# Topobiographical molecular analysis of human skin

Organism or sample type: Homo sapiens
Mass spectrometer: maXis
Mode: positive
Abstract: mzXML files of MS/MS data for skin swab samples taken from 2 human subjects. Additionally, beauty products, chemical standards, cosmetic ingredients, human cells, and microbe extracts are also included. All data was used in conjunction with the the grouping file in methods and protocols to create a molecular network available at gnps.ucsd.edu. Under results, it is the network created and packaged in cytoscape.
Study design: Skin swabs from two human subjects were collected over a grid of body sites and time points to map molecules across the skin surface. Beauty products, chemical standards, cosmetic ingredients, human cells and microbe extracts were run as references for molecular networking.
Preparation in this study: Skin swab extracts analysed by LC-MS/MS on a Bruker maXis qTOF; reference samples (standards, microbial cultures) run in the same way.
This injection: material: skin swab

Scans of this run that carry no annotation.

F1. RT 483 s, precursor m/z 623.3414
strong (>30%): 107.0501 115.0756 157.0996 200.1237 227.1976 283.2617 303.2230 311.2995 621.4171 621.5067

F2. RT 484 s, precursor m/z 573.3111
strong (>30%): 573.3039
medium (5-30%): 99.0771 127.0731 139.1162 142.9375 295.1658 317.2405 494.4396 495.4450 528.3896

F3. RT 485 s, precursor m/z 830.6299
strong (>30%): 311.2940 830.6188
medium (5-30%): 312.2962 813.5997
weak (<5%): 133.0855 313.2991 551.3015 735.5131 814.5867 815.6021

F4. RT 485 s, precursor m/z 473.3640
strong (>30%): 117.0909 173.1531 175.1311 233.1747 471.3654
medium (5-30%): 115.1130 203.1645 231.1976 291.2149 349.2538

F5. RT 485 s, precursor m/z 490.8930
strong (>30%): 115.1116 173.1536 481.8707 482.3694 484.3478 484.8505
medium (5-30%): 214.1557 243.1767 269.7200 490.8877

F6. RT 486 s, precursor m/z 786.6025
strong (>30%): 311.2946 786.5925
medium (5-30%): 312.2980 691.4927 769.5636
weak (<5%): 133.0880 227.2018 313.2985 459.3260 770.5743

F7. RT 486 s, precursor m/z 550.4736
strong (>30%): 471.3639 533.4399 534.4440 550.4675
medium (5-30%): 177.1103 239.1411 283.1744 383.3481 450.3892 472.3671

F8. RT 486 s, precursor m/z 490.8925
strong (>30%): 115.1118 173.1532 481.8716 482.3732 484.3482 484.8506
medium (5-30%): 214.1533 231.1944 243.1763 482.8723

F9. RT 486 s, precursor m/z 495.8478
strong (>30%): 173.1559 484.3478 484.8499 492.8614 493.3622 493.8598 495.8409
medium (5-30%): 115.1108 214.1559 485.3531

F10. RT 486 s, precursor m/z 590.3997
strong (>30%): 493.4089 510.4348
medium (5-30%): 227.2036 283.1701 494.4110 511.4393 512.4404 515.3878 569.3566 587.4083

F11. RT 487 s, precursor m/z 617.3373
strong (>30%): 617.3312
medium (5-30%): 239.0878 497.3804 538.4659
weak (<5%): 142.9393 265.1014 498.3862 513.3779 537.3723 537.4338

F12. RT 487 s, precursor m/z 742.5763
strong (>30%): 311.2939 742.5671
medium (5-30%): 115.1112 117.0921 173.1534 231.1934 289.2393 312.2974 647.4728 725.5398

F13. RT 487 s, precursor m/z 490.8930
strong (>30%): 173.1548 481.8708 482.3734 484.3496
medium (5-30%): 115.1128 231.1967 243.1770 269.7218 484.8526 490.8921

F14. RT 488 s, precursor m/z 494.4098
strong (>30%): 115.1119 117.0918 133.0852 173.1550 185.1349 214.1562 231.1952 239.1480 449.3781 494.4054

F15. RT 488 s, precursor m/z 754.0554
strong (>30%): 751.5722 752.0745 754.0500
medium (5-30%): 115.1121 117.0902 173.1530 233.1704 617.3254 750.4105 751.3998

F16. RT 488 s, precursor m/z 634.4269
strong (>30%): 554.4635 555.4645 559.4142
medium (5-30%): 141.1150 212.2523 299.2903 312.3049 537.4391 538.4310 556.4662

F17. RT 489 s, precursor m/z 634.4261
strong (>30%): 537.4362 554.4614 555.4648 559.4172
medium (5-30%): 141.1137 538.4382 556.4700
weak (<5%): 133.0866 343.3335 594.9277

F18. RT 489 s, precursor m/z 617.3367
strong (>30%): 617.3295
medium (5-30%): 133.0850 142.9382 239.0869 327.2041 497.3806 513.3738 537.4390 538.4628 572.4045

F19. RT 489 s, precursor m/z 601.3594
strong (>30%): 189.0545 471.2168
medium (5-30%): 135.0447 161.0591 161.0961 190.0601 472.2225 550.9020 552.8773 553.3849

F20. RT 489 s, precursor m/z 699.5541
strong (>30%): 311.2941
medium (5-30%): 312.2977 313.3030 371.2376 568.8455 603.4439 604.4491 681.5121 682.5201
weak (<5%): 695.0120

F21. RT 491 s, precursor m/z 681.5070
strong (>30%): 598.4875 603.4441 604.4484
medium (5-30%): 133.0859 365.1357 559.4185 599.4930 600.4941 678.3306 679.3298

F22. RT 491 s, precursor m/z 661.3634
strong (>30%): 661.3570
medium (5-30%): 541.4059 581.4614 659.4714
weak (<5%): 239.0874 542.4080 581.4042 582.4786 650.9662 651.4623

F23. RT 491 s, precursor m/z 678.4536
strong (>30%): 598.4883 599.4928
medium (5-30%): 221.1344 581.4641 582.4810 600.4933 603.4418 672.9841 678.4547
weak (<5%): 365.1460

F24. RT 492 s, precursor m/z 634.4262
strong (>30%): 537.4351 554.4636 555.4670
medium (5-30%): 137.1069 141.1134 320.1716 538.4385 556.4681 559.4180 632.4202

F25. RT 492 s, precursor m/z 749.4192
strong (>30%): 629.4589 749.4110
medium (5-30%): 173.1548 231.1972 269.7203 630.4613 648.4726 649.4747
weak (<5%): 117.0905 227.2002

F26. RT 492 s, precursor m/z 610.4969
strong (>30%): 311.2943 312.2964 593.4632 610.4907
medium (5-30%): 126.0622 177.1125 313.3005 563.3594 563.9072 594.4599

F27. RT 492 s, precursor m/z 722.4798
strong (>30%): 642.5151 643.5160
medium (5-30%): 227.2043 625.4908 626.5172 644.5181 647.4700
weak (<5%): 299.2966 627.5284 645.5317

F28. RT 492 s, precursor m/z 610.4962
strong (>30%): 311.2947 593.4630
medium (5-30%): 273.2467 312.2949 313.2650 313.3044 329.2458 341.2280 387.6691 594.4645

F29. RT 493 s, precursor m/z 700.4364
strong (>30%): 603.4435 604.4462
medium (5-30%): 585.4344 605.4520 619.4198
weak (<5%): 151.0349 243.1253 265.1016 506.3499

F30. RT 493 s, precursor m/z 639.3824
strong (>30%): 559.4191 560.4208
medium (5-30%): 133.0882 177.1108 232.1254 561.4236 628.9541 629.4615 631.4366 637.4662
